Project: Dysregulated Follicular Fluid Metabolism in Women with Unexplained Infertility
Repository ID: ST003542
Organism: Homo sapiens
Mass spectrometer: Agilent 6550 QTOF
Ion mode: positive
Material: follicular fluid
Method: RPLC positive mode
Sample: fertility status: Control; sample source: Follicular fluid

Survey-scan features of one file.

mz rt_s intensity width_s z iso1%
100.943 58 7.9e2 46 - -
113.023 58 3.6e2 6 - -
245.077 59 5.5e2 25 - -
201.042 62 5.4e3 12 - -
123.041 62 3.4e3 8 - -
193.045 62 1.8e3 13 - -
202.068 62 7.7e2 13 - -
226.043 70 7.8e3 16 - -
410.073 70 7.7e3 13 - -
219.025 70 4.7e3 24 - -
212.999 70 2.2e3 19 - -
197.099 73 1.0e4 13 - -
169.094 73 6.0e3 13 - -
220.066 73 4.2e3 16 - -
411.011 73 3.6e3 10 - -
393.065 73 3.6e3 13 - -
179.089 73 3.4e3 10 - -
551.145 77 9.5e3 12 - -
198.084 77 8.5e3 13 - -
151.047 77 7.5e3 16 - -
663.060 77 4.0e3 12 - -
388.091 79 6.3e3 31 1 24
436.142 79 5.8e3 13 - -
133.031 79 5.6e3 13 - -
147.112 79 5.1e3 37 - -
717.021 79 4.9e3 12 - -
719.018 79 4.7e3 12 - -
493.069 79 4.6e3 12 - -
335.093 79 4.5e3 9 - -
609.105 79 2.2e3 17 - -
509.136 79 2.0e3 12 - -
282.118 82 1.0e4 17 - -
398.984 82 8.8e3 20 - -
150.058 82 7.0e3 13 - -
140.067 82 6.8e3 24 - -
150.076 82 6.8e3 21 - -
400.981 82 6.0e3 20 - -
163.033 82 4.4e3 28 - -
458.939 82 4.4e3 14 - -
456.942 82 4.1e3 18 - -
442.097 82 4.1e3 24 - -
316.135 82 4.1e3 17 - -
335.010 82 2.6e3 40 - -
150.112 82 2.6e3 18 - -
366.109 82 2.5e3 46 - -
350.226 82 2.1e3 14 - -
168.061 82 2.0e3 17 - -
430.127 82 1.8e3 14 - -
154.083 85 8.0e3 14 - -
349.083 85 4.9e3 33 - -
382.146 85 4.4e3 14 - -
236.997 85 4.2e3 22 - -
232.985 85 2.4e3 27 - -
365.103 85 2.1e3 49 - -
294.153 85 2.0e3 18 - -
347.093 85 1.5e3 14 - -
258.979 85 1.3e3 15 - -
337.005 85 1.0e3 33 - -
144.993 85 1.0e3 113 - -
154.968 85 7.1e2 28 - -
104.069 90 9.7e3 12 - -
378.200 90 8.6e3 15 - -
143.071 90 4.5e3 27 - -
206.022 90 4.2e3 15 - -
307.044 90 2.9e3 24 - -
349.027 90 2.9e3 19 - -
413.263 90 2.7e3 49 - -
403.017 90 2.4e3 28 - -
309.080 90 1.8e3 15 - -
381.034 90 1.7e3 36 - -
406.985 90 1.5e3 15 - -
144.080 93 1.0e4 30 - -
131.049 93 1.0e4 19 - -
131.117 93 1.0e4 28 - -
287.098 93 9.5e3 19 - -
102.046 93 8.8e3 19 - -
215.015 93 8.1e3 39 - -
149.058 93 7.7e3 19 - -
107.048 93 7.7e3 19 - -
162.057 93 7.1e3 21 - -
117.057 93 6.8e3 27 - -
171.111 93 6.6e3 25 - -
229.096 93 6.3e3 21 - -
153.064 93 6.2e3 19 - -
224.028 93 5.3e3 19 1 17
119.071 93 5.0e3 15 - -
121.064 93 4.1e3 16 - -
145.032 93 4.1e3 24 - -
121.040 93 4.0e3 15 - -
265.116 93 3.6e3 12 - -
109.075 93 3.4e3 21 - -
142.064 93 3.3e3 24 - -
145.133 93 3.1e3 25 - -
300.153 93 3.1e3 12 - -
214.054 93 2.9e3 12 - -
424.998 93 2.6e3 24 - -
187.084 93 2.4e3 25 - -
298.096 93 2.0e3 25 - -
180.087 93 1.9e3 17 - -
142.939 93 1.9e3 29 - -
127.073 93 1.8e3 25 - -
160.074 93 1.3e3 28 - -
135.080 93 1.3e3 26 - -
343.093 93 1.3e3 25 - -
180.894 93 1.2e3 30 - -
307.112 93 9.8e2 25 - -
411.019 93 9.5e2 16 - -
148.075 93 9.4e2 21 - -
291.026 93 7.4e2 16 - -
105.033 97 5.2e3 17 - -
147.075 97 5.1e3 42 - -
209.090 97 4.4e3 21 - -
136.074 97 3.5e3 26 - -
351.204 97 3.2e3 13 - -
198.073 97 2.9e3 17 - -
296.133 97 2.8e3 13 - -
215.052 97 2.3e3 25 - -
245.075 97 1.7e3 37 - -
222.878 97 1.3e3 30 - -
180.064 97 1.3e3 22 - -
165.055 97 1.2e3 38 - -
196.864 97 1.0e3 21 - -
254.822 97 9.3e2 21 - -
392.968 97 9.2e2 41 - -
171.981 97 6.8e2 61 - -
224.875 97 6.6e2 17 - -
184.093 101 9.8e3 17 - -
158.116 101 2.5e3 26 - -
230.095 101 2.1e3 25 - -
187.027 101 2.1e3 41 - -
211.128 101 1.6e3 26 - -
112.111 101 1.5e3 21 - -
265.022 101 1.5e3 22 - -
217.045 101 1.1e3 27 - -
256.819 101 1.1e3 30 - -
148.059 101 9.7e2 33 - -
241.030 101 9.3e2 42 - -
161.038 101 8.9e2 31 - -
418.982 101 6.6e2 22 - -
280.836 101 5.8e2 17 - -
208.153 107 9.0e3 36 1 11
231.082 107 5.4e3 30 - -
114.015 107 2.0e3 41 - -
185.114 107 1.8e3 26 - -
174.053 107 1.3e3 34 - -
397.000 107 6.6e2 36 - -
200.127 111 3.9e3 22 - -
125.070 111 3.5e3 26 - -
169.036 111 3.4e3 40 - -
156.138 111 3.4e3 12 - -
115.006 111 3.0e3 213 - -
100.112 111 2.7e3 22 - -
146.117 111 2.6e3 27 - -
172.057 111 2.0e3 84 - -
157.080 111 1.9e3 40 - -
107.059 111 1.7e3 21 - -
112.075 111 1.4e3 30 - -
321.129 111 1.3e3 52 - -
306.851 111 1.1e3 30 - -
141.039 111 1.1e3 172 - -
160.003 111 6.5e2 54 - -
128.106 111 5.4e2 63 - -
137.070 115 1.0e4 26 - -
169.096 115 9.7e3 17 - -
194.965 115 1.9e3 61 - -
255.142 115 6.7e2 26 - -
258.167 119 7.0e3 31 1 13
102.054 119 1.3e3 58 - -
112.976 119 1.2e3 52 - -
118.992 119 1.0e3 161 - -
229.052 119 1.0e3 26 - -
157.016 124 1.7e3 239 - -
253.003 124 1.4e3 54 - -
212.036 124 1.3e3 27 - -
213.078 124 1.2e3 36 - -
261.127 124 6.7e2 39 - -
232.038 124 5.4e2 49 - -
346.996 128 2.7e3 19 - -
336.086 128 1.6e3 18 - -
246.180 128 1.0e3 26 - -
236.148 133 7.2e3 14 - -
129.101 133 4.4e3 26 - -
172.096 133 9.7e2 37 - -
186.991 133 9.4e2 41 - -
176.121 133 9.2e2 19 - -
113.106 138 5.7e3 41 1 11
188.175 138 5.2e3 37 - -
148.039 138 5.0e3 41 1 17
171.062 138 4.0e3 34 - -
144.065 138 3.6e3 23 - -
276.143 138 3.4e3 23 - -
174.122 138 2.9e3 18 - -
183.099 138 2.9e3 49 - -
134.061 138 2.1e3 30 - -
254.159 138 2.0e3 27 - -
271.115 138 1.9e3 27 - -
175.144 138 1.6e3 27 - -
155.116 138 1.3e3 27 - -
163.037 138 1.3e3 36 - -
119.062 138 1.3e3 50 - -
313.157 138 1.2e3 31 - -
285.129 138 1.2e3 32 - -
337.124 138 1.0e3 44 - -
170.021 138 9.1e2 45 - -
334.184 138 9.1e2 18 - -
297.130 138 8.3e2 32 - -
263.088 138 8.0e2 27 - -
178.087 138 7.6e2 23 - -
414.266 138 7.5e2 27 - -
288.142 138 6.2e2 23 - -
206.985 138 6.0e2 41 - -
191.967 138 4.9e2 50 - -
223.054 138 4.8e2 21 - -
110.070 142 7.6e3 37 - -
131.117 142 7.2e3 37 - -
118.065 142 7.2e3 37 - -
132.079 142 7.2e3 37 - -
174.148 142 4.2e3 21 - -
171.074 142 4.1e3 23 - -
166.071 142 3.6e3 37 - -
245.098 142 3.4e3 27 - -
215.124 142 3.1e3 27 - -
207.111 142 2.7e3 25 - -
225.109 142 1.8e3 37 - -
116.106 142 1.5e3 18 - -
227.125 142 1.5e3 31 - -
267.124 142 1.5e3 23 - -
209.077 142 1.2e3 41 - -
253.104 142 9.7e2 21 - -
344.967 142 9.4e2 54 - -
170.116 142 8.7e2 23 - -
145.081 142 8.7e2 31 - -
184.099 142 8.6e2 31 - -
231.053 142 6.5e2 67 - -
295.115 142 5.7e2 21 - -
270.960 142 5.7e2 96 - -
185.909 142 4.2e2 23 - -
142.086 146 6.6e3 25 - -
218.174 146 5.7e3 23 1 20
192.158 146 4.0e3 21 - -
102.091 146 3.5e3 37 - -
193.084 146 1.7e3 31 - -
142.122 146 1.6e3 32 - -
101.095 146 1.1e3 116 - -
210.112 146 1.0e3 31 - -
160.052 146 8.4e2 49 - -
274.163 146 8.1e2 20 - -
329.155 146 7.8e2 31 - -
199.094 146 7.4e2 32 - -
392.285 146 7.0e2 37 - -
132.888 146 6.9e2 54 - -
220.128 146 6.8e2 23 - -
184.027 146 5.6e2 47 - -
108.044 151 9.4e3 19 - -
110.059 151 7.3e3 31 - -
217.153 151 2.6e3 20 - -
286.127 151 2.0e3 19 - -
116.994 151 1.9e3 269 - -
190.085 151 1.7e3 51 - -
119.048 151 1.3e3 107 - -
127.084 151 1.1e3 23 - -
216.123 151 9.3e2 23 - -
200.094 151 7.3e2 27 - -
132.972 154 9.7e3 304 - -
202.117 154 8.0e3 27 1 11
240.077 154 6.8e3 27 1 14
147.076 154 4.9e3 41 - -
186.112 154 4.5e3 18 - -
160.095 154 3.6e3 41 - -
128.070 154 3.3e3 27 - -
168.064 154 2.5e3 23 - -
194.080 154 2.5e3 31 - -
211.093 154 2.5e3 37 - -
159.148 154 2.4e3 27 - -
176.126 154 2.0e3 19 - -
176.070 154 1.8e3 37 - -
230.099 154 1.5e3 37 - -
125.015 154 1.5e3 19 - -
279.131 154 1.4e3 27 - -
141.066 154 1.3e3 27 - -
104.070 154 1.1e3 19 - -
315.229 154 1.0e3 37 - -
150.089 154 9.8e2 14 - -
223.094 154 8.7e2 45 - -
198.094 154 7.3e2 27 - -
316.013 154 6.2e2 32 - -
335.037 154 5.7e2 41 - -
281.136 154 5.7e2 23 - -
273.106 154 5.6e2 32 - -
113.023 154 5.4e2 41 - -
351.207 154 5.3e2 25 - -
289.102 154 5.0e2 34 - -
109.101 158 7.7e3 31 1 12
200.127 158 7.2e3 18 - -
256.114 158 5.1e3 18 - -
148.075 158 4.3e3 27 - -
114.127 158 3.9e3 31 - -
115.054 158 3.8e3 37 - -
149.069 158 2.7e3 14 - -
156.101 158 2.3e3 23 - -
169.085 158 2.0e3 27 - -
287.242 158 2.0e3 18 - -
317.184 158 1.8e3 27 - -
209.115 158 1.8e3 42 - -
151.111 158 1.7e3 27 - -
269.133 158 1.4e3 32 - -
255.119 158 1.3e3 32 - -
334.105 158 1.2e3 37 - -
251.159 158 1.1e3 18 - -
292.164 158 1.0e3 23 - -
265.108 158 9.8e2 27 - -
181.121 158 9.4e2 41 - -
160.075 158 8.6e2 27 - -
191.105 158 7.6e2 27 - -
222.069 158 7.5e2 19 - -
101.059 158 7.4e2 41 - -
222.111 158 7.3e2 23 - -
180.102 158 7.1e2 31 - -
241.141 158 7.1e2 23 - -
156.033 158 7.1e2 23 - -
172.133 158 7.0e2 27 - -
217.013 158 6.8e2 37 - -
233.149 158 6.7e2 14 - -
149.943 158 6.5e2 49 - -
137.132 158 5.0e2 32 - -
149.095 160 2.7e3 31 - -
112.077 160 2.3e3 30 - -
159.043 160 1.5e3 32 - -
316.174 160 1.4e3 21 - -
182.117 160 1.3e3 18 - -
161.059 160 1.1e3 37 - -
302.157 160 1.1e3 14 - -
257.042 160 9.9e2 143 - -
244.106 160 8.7e2 18 - -
221.080 160 8.4e2 23 - -
172.955 160 8.2e2 147 - -
157.099 160 5.7e2 18 - -
275.109 164 7.5e3 21 1 12
134.969 169 3.4e3 322 - -
154.085 169 2.2e3 28 - -
301.965 169 8.3e2 111 - -
274.981 169 6.9e2 128 - -
183.062 169 6.1e2 31 - -
226.104 171 1.3e3 28 - -
115.958 171 7.8e2 124 - -
185.041 175 2.5e3 31 - -
233.077 175 2.0e3 25 - -
257.060 175 7.6e2 112 - -
143.117 179 8.0e3 20 - -
133.085 179 3.6e3 25 - -
199.001 179 3.0e3 215 - -
343.965 179 2.6e3 132 - -
111.116 179 2.3e3 29 - -
177.112 179 1.6e3 20 - -
225.958 179 1.2e3 128 - -
207.948 179 1.1e3 164 - -
276.978 179 8.5e2 125 - -
181.095 181 4.2e3 21 - -
169.120 181 3.1e3 38 - -
245.148 181 2.9e3 20 - -
216.157 181 1.9e3 14 - -
245.095 181 1.5e3 25 - -
263.137 181 1.3e3 31 - -
277.123 181 7.6e2 27 - -
345.171 181 7.3e2 20 - -
202.142 181 6.8e2 21 - -
352.162 181 3.9e2 17 - -
304.173 186 2.7e3 21 - -
132.101 186 2.5e3 17 - -
174.112 186 2.4e3 17 - -
229.140 186 2.2e3 17 - -
119.105 186 1.5e3 43 - -
193.010 186 1.5e3 201 - -
169.096 186 7.7e2 24 - -
300.143 186 7.2e2 35 - -
174.089 186 5.7e2 24 - -
106.070 186 5.0e2 33 - -
160.004 186 4.8e2 21 - -
192.014 186 4.3e2 14 - -
128.069 189 3.0e3 24 - -
192.940 189 1.1e3 120 - -
134.060 189 1.1e3 50 - -
245.921 189 1.0e3 121 - -
190.931 189 6.6e2 56 - -
317.118 189 4.4e2 24 - -
253.952 189 4.1e2 14 - -
303.851 189 3.7e2 27 - -
142.065 192 5.5e3 38 - -
160.075 192 2.9e3 40 - -
186.148 192 2.9e3 27 1 19
138.091 192 2.0e3 37 - -
176.126 192 1.3e3 27 - -
128.106 192 1.2e3 34 - -
201.006 192 5.3e2 24 - -
190.847 192 5.1e2 20 - -
105.036 196 1.0e4 22 1 6
143.072 196 9.9e3 34 - -
184.169 196 1.5e3 16 - -
205.188 196 1.1e3 16 - -
366.109 196 7.1e2 38 - -
